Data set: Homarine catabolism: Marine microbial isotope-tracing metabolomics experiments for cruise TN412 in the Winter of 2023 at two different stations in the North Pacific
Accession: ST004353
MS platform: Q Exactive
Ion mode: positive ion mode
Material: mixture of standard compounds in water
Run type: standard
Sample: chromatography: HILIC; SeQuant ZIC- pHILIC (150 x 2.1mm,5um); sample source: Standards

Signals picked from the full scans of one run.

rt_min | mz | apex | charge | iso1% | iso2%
10.75 | 149.082 | 6.3e4 | - | - | -
10.75 | 153.077 | 6.2e4 | - | - | -
10.75 | 120.048 | 4.9e4 | - | - | -
10.75 | 108.056 | 4.6e4 | - | - | -
10.75 | 87.092 | 3.5e4 | - | - | -
10.75 | 97.089 | 3.4e4 | - | - | -
10.75 | 199.169 | 3.4e4 | - | - | -
10.75 | 73.532 | 2.9e4 | - | - | -
10.76 | 301.552 | 3.0e4 | - | - | -
10.78 | 313.176 | 4.0e4 | - | - | -
10.78 | 130.086 | 3.4e4 | - | - | -
10.79 | 126.066 | 1.1e5 | - | - | -
10.79 | 143.049 | 1.1e5 | - | - | -
10.79 | 156.077 | 9.6e4 | - | - | -
10.79 | 123.067 | 8.0e4 | - | - | -
10.79 | 236.073 | 7.3e4 | - | - | -
10.79 | 155.093 | 5.7e4 | - | - | -
10.79 | 91.051 | 5.6e4 | - | - | -
10.79 | 273.147 | 3.7e4 | - | - | -
10.79 | 101.985 | 3.0e4 | - | - | -
10.79 | 72.045 | 2.8e4 | - | - | -
10.79 | 139.050 | 2.8e4 | - | - | -
10.81 | 165.076 | 9.2e4 | - | - | -
10.81 | 131.082 | 6.8e4 | - | - | -
10.81 | 128.107 | 5.8e4 | - | - | -
10.81 | 166.098 | 5.8e4 | - | - | -
10.81 | 176.092 | 4.4e4 | - | - | -
10.81 | 98.985 | 3.7e4 | - | - | -
10.81 | 168.044 | 3.6e4 | - | - | -
10.81 | 84.045 | 3.1e4 | - | - | -
10.82 | 194.077 | 1.1e5 | - | - | -
10.82 | 400.244 | 7.0e4 | - | - | -
10.82 | 105.070 | 5.3e4 | - | - | -
10.82 | 124.038 | 3.9e4 | - | - | -
10.82 | 157.097 | 3.8e4 | - | - | -
10.82 | 301.143 | 3.8e4 | - | - | -
10.82 | 339.264 | 3.4e4 | - | - | -
10.82 | 257.153 | 3.3e4 | - | - | -
10.82 | 105.045 | 2.9e4 | - | - | -
10.84 | 183.086 | 2.1e5 | - | - | -
10.84 | 368.037 | 1.8e5 | - | - | -
10.84 | 416.156 | 1.0e5 | - | - | -
10.84 | 95.050 | 8.1e4 | - | - | -
10.84 | 450.077 | 7.2e4 | - | - | -
10.84 | 221.042 | 7.1e4 | - | - | -
10.84 | 385.093 | 4.7e4 | - | - | -
10.84 | 429.083 | 4.4e4 | - | - | -
10.84 | 252.068 | 4.1e4 | - | - | -
10.84 | 215.088 | 3.5e4 | - | - | -
10.84 | 313.024 | 2.9e4 | - | - | -
10.84 | 256.166 | 2.8e4 | - | - | -
10.85 | 204.053 | 9.1e4 | - | - | -
10.85 | 220.133 | 6.1e4 | - | - | -
10.85 | 294.103 | 5.6e4 | - | - | -
10.85 | 89.060 | 3.1e4 | - | - | -
10.85 | 112.421 | 3.0e4 | - | - | -
10.85 | 316.085 | 2.8e4 | - | - | -
10.87 | 91.055 | 1.3e5 | - | - | -
10.87 | 75.100 | 3.6e4 | - | - | -
10.87 | 105.070 | 3.6e4 | - | - | -
10.87 | 222.113 | 2.8e4 | - | - | -
10.88 | 152.057 | 1.2e5 | - | - | -
10.88 | 60.045 | 1.0e5 | - | - | -
10.88 | 245.048 | 8.2e4 | - | - | -
10.88 | 200.113 | 5.9e4 | - | - | -
10.88 | 156.052 | 3.7e4 | - | - | -
10.88 | 129.055 | 2.9e4 | - | - | -
10.88 | 109.102 | 2.7e4 | - | - | -
10.90 | 84.064 | 6.3e4 | - | - | -
10.90 | 324.077 | 5.0e4 | - | - | -
10.90 | 247.084 | 3.9e4 | - | - | -
10.90 | 125.108 | 3.9e4 | - | - | -
10.90 | 140.038 | 3.2e4 | - | - | -
10.91 | 137.984 | 3.0e4 | - | - | -
10.91 | 110.060 | 3.0e4 | - | - | -
10.93 | 117.102 | 2.6e4 | - | - | -
10.95 | 95.050 | 6.4e4 | - | - | -
10.95 | 368.098 | 4.9e4 | - | - | -
10.95 | 97.017 | 3.8e4 | - | - | -
10.95 | 383.218 | 3.7e4 | - | - | -
10.95 | 274.057 | 3.5e4 | - | - | -
10.95 | 159.030 | 3.2e4 | - | - | -
10.95 | 259.148 | 2.9e4 | - | - | -
10.95 | 282.030 | 2.5e4 | - | - | -
10.96 | 291.068 | 2.8e4 | - | - | -
10.96 | 199.181 | 2.8e4 | - | - | -
10.96 | 399.109 | 2.5e4 | - | - | -
10.96 | 458.115 | 2.4e4 | - | - | -
10.98 | 112.175 | 3.2e4 | - | - | -
10.99 | 392.287 | 2.8e4 | - | - | -
11.01 | 105.070 | 4.5e4 | - | - | -
11.01 | 101.108 | 3.8e4 | - | - | -
11.01 | 289.036 | 2.5e4 | - | - | -
11.03 | 229.010 | 8.9e4 | - | - | -
11.03 | 120.056 | 3.2e4 | - | - | -
11.03 | 142.054 | 3.1e4 | - | - | -
11.03 | 248.170 | 3.0e4 | - | - | -
11.04 | 163.098 | 3.6e4 | - | - | -
11.07 | 108.012 | 4.4e4 | - | - | -
11.07 | 142.061 | 4.0e4 | - | - | -
11.07 | 90.526 | 3.1e4 | - | - | -
11.07 | 279.159 | 3.0e4 | - | - | -
11.07 | 284.197 | 2.9e4 | - | - | -
11.07 | 316.029 | 2.9e4 | - | - | -
11.07 | 82.066 | 2.8e4 | - | - | -
11.07 | 359.079 | 2.6e4 | - | - | -
11.09 | 167.049 | 9.0e4 | - | - | -
11.09 | 294.988 | 8.8e4 | - | - | -
11.09 | 251.037 | 8.7e4 | - | - | -
11.09 | 169.986 | 8.5e4 | - | - | -
11.09 | 95.050 | 7.9e4 | - | - | -
11.09 | 207.029 | 7.8e4 | - | - | -
11.09 | 204.996 | 5.9e4 | - | - | -
11.09 | 398.020 | 5.8e4 | - | - | -
11.09 | 187.984 | 5.3e4 | - | - | -
11.09 | 251.985 | 4.5e4 | - | - | -
11.09 | 273.006 | 4.1e4 | - | - | -
11.09 | 191.015 | 3.8e4 | - | - | -
11.09 | 127.021 | 3.7e4 | - | - | -
11.09 | 262.986 | 3.4e4 | - | - | -
11.09 | 336.326 | 3.4e4 | - | - | -
11.09 | 343.295 | 3.2e4 | - | - | -
11.09 | 365.105 | 3.2e4 | - | - | -
11.10 | 148.004 | 1.9e5 | - | - | -
11.10 | 314.033 | 1.0e5 | - | - | -
11.10 | 246.022 | 7.7e4 | - | - | -
11.10 | 191.111 | 3.9e4 | - | - | -
11.10 | 330.010 | 3.9e4 | - | - | -
11.10 | 110.097 | 3.7e4 | - | - | -
11.10 | 183.161 | 2.8e4 | - | - | -
11.10 | 124.051 | 2.8e4 | - | - | -
11.10 | 164.136 | 2.6e4 | - | - | -
11.12 | 93.041 | 4.4e4 | - | - | -
11.12 | 154.990 | 4.3e4 | - | - | -
11.12 | 304.012 | 3.6e4 | - | - | -
11.12 | 244.988 | 3.3e4 | - | - | -
11.12 | 290.033 | 3.1e4 | - | - | -
11.12 | 135.067 | 2.4e4 | - | - | -
11.13 | 112.051 | 7.2e4 | - | - | -
11.13 | 227.976 | 4.1e4 | - | - | -
11.13 | 190.019 | 3.2e4 | - | - | -
11.15 | 288.035 | 7.5e4 | - | - | -
11.15 | 287.001 | 5.9e4 | - | - | -
11.15 | 261.121 | 3.4e4 | - | - | -
11.15 | 376.014 | 2.7e4 | - | - | -
11.17 | 102.022 | 3.9e4 | - | - | -
11.17 | 98.985 | 2.7e4 | - | - | -
11.17 | 73.532 | 2.6e4 | - | - | -
11.20 | 313.143 | 3.7e4 | - | - | -
11.20 | 338.056 | 3.6e4 | - | - | -
11.20 | 226.180 | 3.5e4 | - | - | -
11.20 | 114.956 | 2.7e4 | - | - | -
11.21 | 112.087 | 2.0e5 | - | - | -
11.21 | 97.077 | 1.4e5 | - | - | -
11.21 | 140.082 | 1.4e5 | - | - | -
11.21 | 85.077 | 1.3e5 | - | - | -
11.21 | 148.121 | 1.2e5 | - | - | -
11.21 | 102.067 | 1.1e5 | - | - | -
11.21 | 84.012 | 9.7e4 | - | - | -
11.21 | 114.066 | 7.1e4 | - | - | -
11.21 | 241.155 | 7.0e4 | - | - | -
11.21 | 154.990 | 6.0e4 | - | - | -
11.21 | 138.066 | 5.9e4 | - | - | -
11.21 | 149.082 | 5.4e4 | - | - | -
11.21 | 129.066 | 5.0e4 | - | - | -
11.21 | 228.232 | 4.5e4 | - | - | -
11.21 | 141.077 | 3.4e4 | - | - | -
11.21 | 144.077 | 3.3e4 | - | - | -
11.21 | 89.080 | 3.1e4 | - | - | -
11.21 | 158.081 | 2.6e4 | - | - | -
11.21 | 140.997 | 2.6e4 | - | - | -
11.21 | 340.348 | 2.6e4 | - | - | -
11.23 | 94.547 | 5.3e4 | - | - | -
11.23 | 217.089 | 3.5e4 | - | - | -
11.23 | 145.660 | 3.0e4 | - | - | -
11.23 | 223.987 | 2.8e4 | - | - | -
11.23 | 146.577 | 2.8e4 | - | - | -
11.23 | 67.042 | 2.6e4 | - | - | -
11.23 | 259.148 | 2.6e4 | - | - | -
11.23 | 200.042 | 2.5e4 | - | - | -
11.24 | 179.997 | 3.2e4 | - | - | -
11.24 | 89.035 | 2.9e4 | - | - | -
11.24 | 244.118 | 2.6e4 | - | - | -
11.26 | 122.007 | 2.0e5 | 1 | 13 | 18
11.26 | 147.115 | 1.3e5 | - | - | -
11.26 | 105.070 | 4.4e4 | - | - | -
11.26 | 60.082 | 3.8e4 | - | - | -
11.28 | 272.970 | 1.2e5 | - | - | -
11.28 | 120.972 | 5.5e4 | - | - | -
11.28 | 116.107 | 5.3e4 | - | - | -
11.28 | 154.948 | 3.4e4 | - | - | -
11.28 | 186.944 | 3.3e4 | - | - | -
11.28 | 245.096 | 2.7e4 | - | - | -
11.29 | 274.057 | 4.3e4 | - | - | -
11.29 | 97.017 | 4.0e4 | - | - | -
11.29 | 666.132 | 3.4e4 | - | - | -
11.29 | 278.995 | 3.4e4 | - | - | -
11.29 | 163.033 | 3.1e4 | - | - | -
11.29 | 212.986 | 3.0e4 | - | - | -
11.29 | 105.045 | 2.9e4 | - | - | -
11.29 | 190.957 | 2.9e4 | - | - | -
11.29 | 126.092 | 2.4e4 | - | - | -
11.31 | 158.154 | 3.4e4 | - | - | -
11.32 | 112.421 | 3.0e4 | - | - | -
11.32 | 341.103 | 2.8e4 | - | - | -
11.34 | 112.051 | 5.8e4 | - | - | -
11.34 | 177.055 | 4.5e4 | - | - | -
11.34 | 128.954 | 4.4e4 | - | - | -
11.34 | 253.965 | 3.5e4 | - | - | -
11.34 | 155.093 | 3.2e4 | - | - | -
11.34 | 106.066 | 2.5e4 | - | - | -
11.34 | 99.092 | 2.5e4 | - | - | -
11.35 | 333.086 | 4.6e4 | - | - | -
11.35 | 238.988 | 3.3e4 | - | - | -
11.35 | 120.056 | 2.9e4 | - | - | -
11.35 | 97.065 | 2.6e4 | - | - | -
11.37 | 239.985 | 4.0e4 | - | - | -
11.37 | 140.107 | 3.1e4 | - | - | -
11.38 | 105.070 | 4.7e4 | - | - | -
11.38 | 148.124 | 4.5e4 | - | - | -
11.38 | 219.989 | 2.9e4 | - | - | -
11.38 | 277.089 | 2.7e4 | - | - | -
11.40 | 62.982 | 3.1e4 | - | - | -
11.41 | 162.929 | 2.6e4 | - | - | -
11.44 | 367.921 | 2.9e4 | - | - | -
11.46 | 386.966 | 5.6e4 | - | - | -
11.46 | 89.060 | 2.5e4 | - | - | -
11.47 | 345.939 | 2.7e4 | - | - | -
11.47 | 73.532 | 2.6e4 | - | - | -
11.49 | 95.050 | 7.5e4 | - | - | -
11.49 | 354.099 | 3.6e4 | - | - | -
11.49 | 284.197 | 2.6e4 | - | - | -
11.51 | 163.098 | 4.7e4 | - | - | -
11.51 | 141.077 | 2.7e4 | - | - | -
11.52 | 112.051 | 6.6e4 | - | - | -
11.52 | 217.089 | 3.9e4 | - | - | -
11.52 | 141.114 | 2.6e4 | - | - | -
11.57 | 182.027 | 3.2e4 | - | - | -
11.57 | 125.020 | 3.0e4 | - | - | -
11.58 | 102.055 | 1.4e5 | - | - | -
11.58 | 219.047 | 6.5e4 | - | - | -
11.58 | 96.081 | 5.6e4 | - | - | -
11.58 | 139.050 | 3.2e4 | - | - | -
11.60 | 293.092 | 1.3e5 | 1 | 16 | 18
11.60 | 127.033 | 1.2e5 | - | - | -
11.60 | 110.027 | 6.3e4 | - | - | -
11.60 | 457.169 | 3.4e4 | - | - | -
11.60 | 229.590 | 3.3e4 | - | - | -
11.61 | 268.052 | 7.0e4 | - | - | -
11.61 | 101.026 | 5.8e4 | - | - | -
11.61 | 282.043 | 5.5e4 | - | - | -
11.61 | 292.058 | 5.2e4 | - | - | -
11.61 | 104.107 | 5.0e4 | - | - | -
11.61 | 184.090 | 3.7e4 | - | - | -
11.61 | 97.089 | 3.0e4 | - | - | -
11.63 | 246.091 | 5.5e4 | - | - | -
11.63 | 231.094 | 5.5e4 | - | - | -
11.63 | 260.062 | 5.4e4 | - | - | -
11.63 | 115.123 | 4.7e4 | - | - | -
11.63 | 261.102 | 4.1e4 | - | - | -
11.63 | 309.069 | 3.9e4 | - | - | -
11.63 | 201.117 | 2.6e4 | - | - | -
11.63 | 158.081 | 2.5e4 | - | - | -
11.63 | 248.170 | 2.5e4 | - | - | -
11.64 | 110.027 | 6.6e4 | - | - | -
11.64 | 198.124 | 4.3e4 | - | - | -
11.64 | 160.074 | 3.8e4 | - | - | -
11.64 | 127.050 | 3.1e4 | - | - | -
11.64 | 135.067 | 2.8e4 | - | - | -
11.64 | 233.095 | 2.6e4 | - | - | -
11.64 | 220.119 | 2.5e4 | - | - | -
11.66 | 112.087 | 1.7e5 | - | - | -
11.66 | 137.082 | 1.2e5 | - | - | -
11.66 | 113.071 | 1.0e5 | - | - | -
11.66 | 165.077 | 3.9e4 | - | - | -
11.66 | 124.051 | 3.8e4 | - | - | -
11.66 | 134.071 | 3.0e4 | - | - | -
11.66 | 145.097 | 3.0e4 | - | - | -
11.66 | 181.108 | 2.6e4 | - | - | -
11.66 | 164.093 | 2.5e4 | - | - | -
11.67 | 112.051 | 4.1e4 | - | - | -
11.67 | 140.107 | 2.8e4 | - | - | -
11.69 | 183.062 | 7.1e4 | - | - | -
11.69 | 161.092 | 2.7e4 | - | - | -
11.69 | 264.068 | 2.5e4 | - | - | -
11.71 | 370.046 | 5.8e4 | - | - | -
11.71 | 284.988 | 2.4e4 | - | - | -
11.72 | 95.050 | 6.5e4 | - | - | -
11.72 | 114.956 | 4.2e4 | - | - | -
11.72 | 241.004 | 3.4e4 | - | - | -
11.74 | 239.985 | 2.7e4 | - | - | -
11.78 | 295.059 | 7.2e4 | - | - | -
11.78 | 100.051 | 4.0e4 | - | - | -
11.78 | 63.064 | 2.5e4 | - | - | -
11.80 | 135.102 | 2.6e4 | - | - | -
11.80 | 131.057 | 2.6e4 | - | - | -
11.83 | 219.028 | 2.4e5 | - | - | -
11.83 | 178.014 | 1.9e5 | - | - | -
11.83 | 260.055 | 1.4e5 | 1 | 25 | 21
11.83 | 60.045 | 1.2e5 | - | - | -
11.83 | 259.008 | 6.7e4 | - | - | -
11.83 | 300.035 | 5.8e4 | - | - | -
11.83 | 299.001 | 4.6e4 | - | - | -
11.83 | 333.027 | 3.9e4 | - | - | -
11.83 | 274.986 | 3.8e4 | - | - | -
11.83 | 259.021 | 3.1e4 | - | - | -
11.83 | 226.180 | 2.9e4 | - | - | -
11.83 | 156.991 | 2.7e4 | - | - | -
11.83 | 241.010 | 2.5e4 | - | - | -
11.84 | 199.997 | 4.5e4 | - | - | -
11.84 | 173.059 | 4.0e4 | - | - | -
11.84 | 239.976 | 3.4e4 | - | - | -
11.84 | 311.058 | 3.2e4 | - | - | -
11.86 | 140.082 | 2.3e5 | - | - | -
11.86 | 97.077 | 2.3e5 | - | - | -
11.86 | 117.066 | 2.1e5 | - | - | -
11.86 | 137.082 | 2.0e5 | - | - | -
11.86 | 102.067 | 1.8e5 | - | - | -
11.86 | 84.056 | 1.5e5 | - | - | -
11.86 | 122.072 | 1.4e5 | - | - | -
11.86 | 85.077 | 1.4e5 | - | - | -
11.86 | 138.022 | 1.2e5 | - | - | -
11.86 | 102.034 | 1.1e5 | - | - | -
11.86 | 125.071 | 1.1e5 | - | - | -
11.86 | 135.048 | 1.1e5 | - | - | -
11.86 | 151.042 | 1.0e5 | - | - | -
11.86 | 128.082 | 9.9e4 | - | - | -
11.86 | 123.067 | 9.8e4 | - | - | -
11.86 | 141.077 | 8.9e4 | - | - | -
11.86 | 87.056 | 8.9e4 | - | - | -
11.86 | 132.102 | 8.9e4 | - | - | -
11.86 | 114.066 | 8.7e4 | - | - | -
11.86 | 154.990 | 8.3e4 | - | - | -
11.86 | 154.097 | 7.5e4 | - | - | -
11.86 | 146.093 | 7.4e4 | - | - | -
11.86 | 136.087 | 7.3e4 | - | - | -
11.86 | 151.098 | 7.3e4 | - | - | -
11.86 | 217.994 | 7.3e4 | - | - | -
11.86 | 99.067 | 7.2e4 | - | - | -
11.86 | 116.082 | 7.2e4 | - | - | -
11.86 | 131.082 | 6.8e4 | - | - | -
11.86 | 91.051 | 6.6e4 | - | - | -
11.86 | 112.051 | 6.6e4 | - | - | -
11.86 | 170.092 | 6.6e4 | - | - | -
11.86 | 152.082 | 6.0e4 | - | - | -
11.86 | 144.077 | 6.0e4 | - | - | -
11.86 | 194.104 | 5.8e4 | - | - | -
11.86 | 179.093 | 5.7e4 | - | - | -
11.86 | 165.077 | 5.6e4 | - | - | -
11.86 | 167.093 | 5.0e4 | - | - | -
11.86 | 88.051 | 5.0e4 | - | - | -
11.86 | 145.097 | 4.8e4 | - | - | -
11.86 | 164.093 | 4.5e4 | - | - | -
11.86 | 87.092 | 4.5e4 | - | - | -
11.86 | 193.108 | 4.4e4 | - | - | -
11.86 | 111.092 | 4.3e4 | - | - | -
11.86 | 115.087 | 4.3e4 | - | - | -
11.86 | 221.025 | 4.2e4 | - | - | -
11.86 | 163.098 | 3.8e4 | - | - | -
11.86 | 175.098 | 3.8e4 | - | - | -
11.86 | 139.098 | 3.8e4 | - | - | -
11.86 | 240.998 | 3.5e4 | - | - | -
11.86 | 142.097 | 3.3e4 | - | - | -
11.86 | 178.109 | 2.9e4 | - | - | -
11.86 | 168.077 | 2.9e4 | - | - | -
11.86 | 168.069 | 2.9e4 | - | - | -
11.86 | 198.009 | 2.9e4 | - | - | -
11.86 | 115.050 | 2.8e4 | - | - | -
11.86 | 114.055 | 2.7e4 | - | - | -
11.86 | 355.009 | 2.6e4 | - | - | -
11.86 | 127.050 | 2.5e4 | - | - | -
11.86 | 148.087 | 2.5e4 | - | - | -
11.88 | 235.006 | 6.3e4 | - | - | -
11.88 | 94.547 | 4.9e4 | - | - | -
11.88 | 237.039 | 3.4e4 | - | - | -
11.88 | 220.029 | 3.3e4 | - | - | -
11.88 | 314.978 | 2.8e4 | - | - | -
11.88 | 257.974 | 2.7e4 | - | - | -
11.88 | 316.013 | 2.5e4 | - | - | -
11.88 | 156.983 | 2.5e4 | - | - | -
11.89 | 212.074 | 4.8e4 | - | - | -
11.89 | 276.033 | 3.7e4 | - | - | -
11.94 | 113.109 | 9.1e4 | - | - | -
11.94 | 95.050 | 6.8e4 | - | - | -
11.94 | 112.421 | 2.5e4 | - | - | -
11.99 | 236.073 | 2.9e4 | - | - | -
11.99 | 253.965 | 2.6e4 | - | - | -
12.00 | 101.985 | 3.8e4 | - | - | -
12.00 | 364.060 | 3.6e4 | - | - | -
12.00 | 99.532 | 3.3e4 | - | - | -
12.00 | 140.997 | 3.1e4 | - | - | -
12.00 | 168.069 | 3.1e4 | - | - | -
12.02 | 113.109 | 1.0e5 | - | - | -
12.02 | 157.980 | 2.9e4 | - | - | -
12.04 | 233.038 | 4.3e4 | - | - | -
12.04 | 687.089 | 4.3e4 | 1 | 68 | -
12.04 | 542.068 | 3.6e4 | - | - | -
12.04 | 227.034 | 3.4e4 | - | - | -
12.04 | 143.030 | 3.1e4 | - | - | -
12.05 | 250.051 | 8.7e4 | - | - | -
